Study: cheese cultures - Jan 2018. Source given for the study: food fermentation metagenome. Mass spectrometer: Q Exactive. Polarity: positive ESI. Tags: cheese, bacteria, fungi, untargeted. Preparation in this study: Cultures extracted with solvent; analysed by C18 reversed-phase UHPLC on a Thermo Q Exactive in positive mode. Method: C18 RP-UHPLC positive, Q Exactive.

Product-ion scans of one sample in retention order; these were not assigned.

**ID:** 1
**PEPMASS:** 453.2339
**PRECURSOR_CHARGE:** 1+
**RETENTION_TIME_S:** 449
- Mz=407.1060; relInt=47
- Mz=396.2796; relInt=127
- Mz=395.2768; relInt=999
- Mz=389.0979; relInt=96
- Mz=371.1640; relInt=42
- Mz=309.2039; relInt=45
- Mz=80.9479; relInt=514

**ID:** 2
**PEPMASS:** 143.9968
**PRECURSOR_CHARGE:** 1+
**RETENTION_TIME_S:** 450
- Mz=121.9661; relInt=72
- Mz=88.0232; relInt=420
- Mz=84.9598; relInt=57
- Mz=79.0180; relInt=999
- Mz=70.0128; relInt=216
- Mz=56.9652; relInt=108

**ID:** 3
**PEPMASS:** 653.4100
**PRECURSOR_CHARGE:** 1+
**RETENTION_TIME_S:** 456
- Mz=653.4072; relInt=294
- Mz=369.2329; relInt=132
- Mz=353.1979; relInt=160
- Mz=351.2216; relInt=713
- Mz=351.1844; relInt=173
- Mz=341.2067; relInt=999
- Mz=336.1948; relInt=203
- Mz=335.1891; relInt=224
- Mz=333.2099; relInt=714
- Mz=70.0656; relInt=97

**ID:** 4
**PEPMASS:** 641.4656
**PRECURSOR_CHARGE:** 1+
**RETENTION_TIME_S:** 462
- Mz=641.4688; relInt=75
- Mz=380.2475; relInt=83
- Mz=375.2417; relInt=82
- Mz=362.2367; relInt=57
- Mz=358.2343; relInt=92
- Mz=357.2313; relInt=611
- Mz=340.2240; relInt=141
- Mz=339.2207; relInt=999
- Mz=322.2129; relInt=66
- Mz=321.2097; relInt=475

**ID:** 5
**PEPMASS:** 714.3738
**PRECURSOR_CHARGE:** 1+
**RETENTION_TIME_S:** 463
- Mz=714.3729; relInt=209
- Mz=394.1384; relInt=81
- Mz=390.1083; relInt=47
- Mz=377.1301; relInt=44
- Mz=376.1286; relInt=314
- Mz=274.1838; relInt=58
- Mz=273.1797; relInt=999
- Mz=162.9069; relInt=97
- Mz=88.9974; relInt=342
- Mz=62.9822; relInt=42

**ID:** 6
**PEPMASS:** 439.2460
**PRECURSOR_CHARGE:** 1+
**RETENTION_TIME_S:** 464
- Mz=373.1884; relInt=319
- Mz=355.1776; relInt=403
- Mz=339.1831; relInt=363
- Mz=285.0992; relInt=986
- Mz=275.0784; relInt=451
- Mz=203.0208; relInt=340
- Mz=201.0418; relInt=537
- Mz=189.0055; relInt=999
- Mz=174.9901; relInt=389
- Mz=170.9950; relInt=298

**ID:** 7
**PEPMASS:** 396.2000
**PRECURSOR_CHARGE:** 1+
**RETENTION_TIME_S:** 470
- Mz=396.2041; relInt=163
- Mz=373.1883; relInt=999
- Mz=355.1774; relInt=261
- Mz=229.0732; relInt=349
- Mz=199.0261; relInt=229
- Mz=189.0054; relInt=223
- Mz=187.0263; relInt=210
- Mz=185.0470; relInt=159
- Mz=174.9900; relInt=194
- Mz=145.0156; relInt=177

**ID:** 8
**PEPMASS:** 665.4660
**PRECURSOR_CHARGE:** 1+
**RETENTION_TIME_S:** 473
- Mz=378.2314; relInt=122
- Mz=373.2261; relInt=205
- Mz=356.2183; relInt=101
- Mz=355.2155; relInt=999
- Mz=337.2044; relInt=376

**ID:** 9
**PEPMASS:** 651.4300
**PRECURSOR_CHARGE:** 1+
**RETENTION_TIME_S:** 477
- Mz=394.2031; relInt=161
- Mz=372.1910; relInt=98
- Mz=371.1880; relInt=999
- Mz=370.1899; relInt=102
- Mz=369.1723; relInt=125
- Mz=355.2170; relInt=85
- Mz=354.1826; relInt=47
- Mz=353.1773; relInt=584
- Mz=351.1617; relInt=223
- Mz=184.0726; relInt=70

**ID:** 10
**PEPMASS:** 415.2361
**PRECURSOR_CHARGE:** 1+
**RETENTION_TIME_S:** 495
- Mz=415.2372; relInt=117
- Mz=375.1731; relInt=41
- Mz=369.2311; relInt=76
- Mz=336.2198; relInt=101
- Mz=331.2153; relInt=484
- Mz=314.2086; relInt=79
- Mz=313.2047; relInt=999
- Mz=295.1936; relInt=203

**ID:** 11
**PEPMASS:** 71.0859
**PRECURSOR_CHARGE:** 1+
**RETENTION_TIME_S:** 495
- Mz=61.5807; relInt=118
- Mz=55.0547; relInt=260
- Mz=54.1632; relInt=106
- Mz=54.0344; relInt=999
- Mz=53.0027; relInt=592

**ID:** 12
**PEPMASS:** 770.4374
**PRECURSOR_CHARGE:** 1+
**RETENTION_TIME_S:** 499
- Mz=770.4343; relInt=142
- Mz=422.1697; relInt=48
- Mz=418.1386; relInt=44
- Mz=405.1619; relInt=42
- Mz=404.1599; relInt=245
- Mz=302.2141; relInt=80
- Mz=301.2108; relInt=999
- Mz=162.9067; relInt=92
- Mz=88.9974; relInt=350
- Mz=62.9821; relInt=40

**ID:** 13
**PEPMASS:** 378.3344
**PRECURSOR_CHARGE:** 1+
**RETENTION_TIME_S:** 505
- Mz=378.3342; relInt=999
- Mz=338.1711; relInt=93
- Mz=337.1670; relInt=585
- Mz=239.0576; relInt=112
- Mz=225.0421; relInt=139
- Mz=203.0212; relInt=110
- Mz=189.0055; relInt=333
- Mz=185.0105; relInt=137
- Mz=174.9900; relInt=140
- Mz=170.9947; relInt=94

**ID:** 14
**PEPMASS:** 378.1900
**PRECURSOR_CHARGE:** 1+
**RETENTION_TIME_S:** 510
- Mz=337.1668; relInt=999
- Mz=335.1509; relInt=266
- Mz=229.0367; relInt=148
- Mz=225.0418; relInt=158
- Mz=203.0211; relInt=233
- Mz=199.0262; relInt=168
- Mz=189.0055; relInt=716
- Mz=185.0107; relInt=276
- Mz=174.9899; relInt=306
- Mz=170.9949; relInt=200

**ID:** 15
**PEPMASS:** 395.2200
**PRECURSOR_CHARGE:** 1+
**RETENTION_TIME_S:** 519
- Mz=349.1879; relInt=482
- Mz=331.1775; relInt=999
- Mz=313.1666; relInt=344
- Mz=189.0056; relInt=722
- Mz=177.0057; relInt=318
- Mz=174.9900; relInt=636
- Mz=173.0108; relInt=587
- Mz=158.9952; relInt=323
- Mz=116.9842; relInt=240
- Mz=116.9719; relInt=378

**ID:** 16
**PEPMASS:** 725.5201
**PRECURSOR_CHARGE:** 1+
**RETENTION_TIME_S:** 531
- Mz=725.5189; relInt=999
- Mz=628.4637; relInt=85
- Mz=582.4575; relInt=86
- Mz=577.1450; relInt=64
- Mz=515.3821; relInt=122
- Mz=348.1876; relInt=59
- Mz=251.1360; relInt=112
- Mz=229.1545; relInt=67
- Mz=138.0525; relInt=273
- Mz=70.0654; relInt=218

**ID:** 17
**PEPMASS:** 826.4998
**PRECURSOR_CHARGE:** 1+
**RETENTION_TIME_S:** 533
- Mz=826.5052; relInt=92
- Mz=450.2026; relInt=66
- Mz=446.1720; relInt=55
- Mz=432.1909; relInt=200
- Mz=330.2463; relInt=89
- Mz=329.2425; relInt=999
- Mz=162.9070; relInt=93
- Mz=88.9974; relInt=354
- Mz=70.0655; relInt=43
- Mz=62.9822; relInt=49

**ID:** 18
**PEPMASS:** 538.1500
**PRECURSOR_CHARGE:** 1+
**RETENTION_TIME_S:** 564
- Mz=300.0615; relInt=186
- Mz=299.3062; relInt=126
- Mz=299.0611; relInt=999
- Mz=282.2777; relInt=482
- Mz=281.2942; relInt=132
- Mz=281.0508; relInt=110
- Mz=227.0199; relInt=71
- Mz=225.0425; relInt=558
- Mz=223.0635; relInt=939
- Mz=167.0554; relInt=148

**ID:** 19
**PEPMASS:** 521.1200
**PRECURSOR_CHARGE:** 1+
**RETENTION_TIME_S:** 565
- Mz=300.0612; relInt=156
- Mz=299.0610; relInt=999
- Mz=281.0509; relInt=108
- Mz=227.0222; relInt=121
- Mz=225.0428; relInt=676
- Mz=224.0641; relInt=87
- Mz=223.0637; relInt=758
- Mz=167.0554; relInt=162
- Mz=149.0450; relInt=68
- Mz=91.0572; relInt=131

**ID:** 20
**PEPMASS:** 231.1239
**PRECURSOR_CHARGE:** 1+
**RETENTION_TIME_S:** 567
- Mz=231.1214; relInt=999
- Mz=190.0960; relInt=144
- Mz=190.0594; relInt=156
- Mz=189.1141; relInt=328
- Mz=174.1275; relInt=74
- Mz=172.0865; relInt=87
- Mz=150.0663; relInt=72
- Mz=149.0816; relInt=203
- Mz=149.0708; relInt=74
- Mz=148.0871; relInt=360

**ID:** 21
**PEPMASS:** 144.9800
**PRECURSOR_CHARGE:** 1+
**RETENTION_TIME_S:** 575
- Mz=144.9821; relInt=126
- Mz=121.9661; relInt=999
- Mz=103.9555; relInt=111
- Mz=62.9294; relInt=163

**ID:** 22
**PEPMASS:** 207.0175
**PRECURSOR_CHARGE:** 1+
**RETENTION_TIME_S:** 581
- Mz=184.0014; relInt=121
- Mz=165.9909; relInt=76
- Mz=165.1136; relInt=70
- Mz=156.9908; relInt=112
- Mz=133.9746; relInt=298
- Mz=115.9641; relInt=999

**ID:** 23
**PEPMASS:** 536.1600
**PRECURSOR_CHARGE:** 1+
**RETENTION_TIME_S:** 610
- Mz=415.0399; relInt=86
- Mz=344.9761; relInt=112
- Mz=300.0623; relInt=127
- Mz=299.0611; relInt=999
- Mz=281.0507; relInt=121
- Mz=239.0951; relInt=108
- Mz=167.0556; relInt=389
- Mz=149.0450; relInt=219
- Mz=91.0572; relInt=182
- Mz=73.0470; relInt=53

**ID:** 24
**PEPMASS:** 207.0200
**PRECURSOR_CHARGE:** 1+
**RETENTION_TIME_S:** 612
- Mz=184.0015; relInt=128
- Mz=165.9907; relInt=79
- Mz=165.1131; relInt=72
- Mz=156.9906; relInt=103
- Mz=133.9745; relInt=306
- Mz=116.9723; relInt=43
- Mz=115.9640; relInt=999

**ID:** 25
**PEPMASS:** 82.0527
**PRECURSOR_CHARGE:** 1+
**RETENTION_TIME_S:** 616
- Mz=82.0527; relInt=359
- Mz=54.0343; relInt=999

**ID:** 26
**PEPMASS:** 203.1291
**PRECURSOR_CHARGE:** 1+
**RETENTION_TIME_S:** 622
- Mz=203.1310; relInt=999
- Mz=187.0974; relInt=108
- Mz=186.1029; relInt=253
- Mz=162.1024; relInt=316
- Mz=162.0653; relInt=59
- Mz=152.9301; relInt=49
- Mz=122.0714; relInt=97
- Mz=102.9995; relInt=51
- Mz=83.0327; relInt=50
- Mz=73.0509; relInt=59

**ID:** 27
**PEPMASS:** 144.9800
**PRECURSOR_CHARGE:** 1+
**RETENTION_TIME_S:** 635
- Mz=144.9821; relInt=141
- Mz=121.9661; relInt=999
- Mz=103.9555; relInt=120
- Mz=62.9294; relInt=168

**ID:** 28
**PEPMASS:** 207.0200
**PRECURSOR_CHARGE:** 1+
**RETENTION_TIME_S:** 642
- Mz=184.0014; relInt=111
- Mz=165.9908; relInt=65
- Mz=165.1133; relInt=83
- Mz=156.9907; relInt=102
- Mz=133.9745; relInt=313
- Mz=115.9640; relInt=999

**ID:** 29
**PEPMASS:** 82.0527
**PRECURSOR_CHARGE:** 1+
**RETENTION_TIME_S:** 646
- Mz=82.0528; relInt=469
- Mz=67.0420; relInt=91
- Mz=67.0295; relInt=129
- Mz=55.0547; relInt=92
- Mz=54.0343; relInt=999

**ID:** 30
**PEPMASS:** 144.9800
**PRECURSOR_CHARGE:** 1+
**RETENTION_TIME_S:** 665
- Mz=144.9821; relInt=120
- Mz=121.9661; relInt=999
- Mz=103.9555; relInt=115
- Mz=62.9294; relInt=161

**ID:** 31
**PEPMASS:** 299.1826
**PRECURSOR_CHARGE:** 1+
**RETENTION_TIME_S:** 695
- Mz=299.1825; relInt=999
- Mz=253.1771; relInt=117
- Mz=195.8048; relInt=30
- Mz=162.9976; relInt=126
- Mz=74.0382; relInt=28

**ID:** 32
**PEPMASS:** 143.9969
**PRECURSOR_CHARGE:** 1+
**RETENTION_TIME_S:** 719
- Mz=121.9661; relInt=46
- Mz=88.0232; relInt=196
- Mz=84.9598; relInt=45
- Mz=79.0180; relInt=999
- Mz=70.0128; relInt=371
- Mz=56.9652; relInt=114

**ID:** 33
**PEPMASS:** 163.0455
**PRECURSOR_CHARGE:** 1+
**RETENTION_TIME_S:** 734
- Mz=163.0465; relInt=477
- Mz=140.9727; relInt=172
- Mz=140.0298; relInt=868
- Mz=139.9821; relInt=433
- Mz=121.9577; relInt=139
- Mz=118.0349; relInt=313
- Mz=116.9663; relInt=157
- Mz=100.0243; relInt=999
- Mz=84.9598; relInt=178
- Mz=82.0140; relInt=162

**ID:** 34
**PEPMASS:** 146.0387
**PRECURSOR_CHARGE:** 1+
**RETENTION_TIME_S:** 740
- Mz=128.9508; relInt=999
- Mz=124.0148; relInt=515
- Mz=123.9646; relInt=585
- Mz=122.0192; relInt=231
- Mz=118.0651; relInt=168
- Mz=105.9544; relInt=132
- Mz=97.0076; relInt=244
- Mz=88.9684; relInt=267
- Mz=88.9528; relInt=121
- Mz=55.9349; relInt=172

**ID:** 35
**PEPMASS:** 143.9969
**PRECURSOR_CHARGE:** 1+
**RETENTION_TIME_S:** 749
- Mz=122.0192; relInt=505
- Mz=120.9809; relInt=59
- Mz=120.0236; relInt=523
- Mz=102.9702; relInt=186
- Mz=97.0076; relInt=132
- Mz=88.0232; relInt=65
- Mz=84.9598; relInt=999
- Mz=79.0180; relInt=134
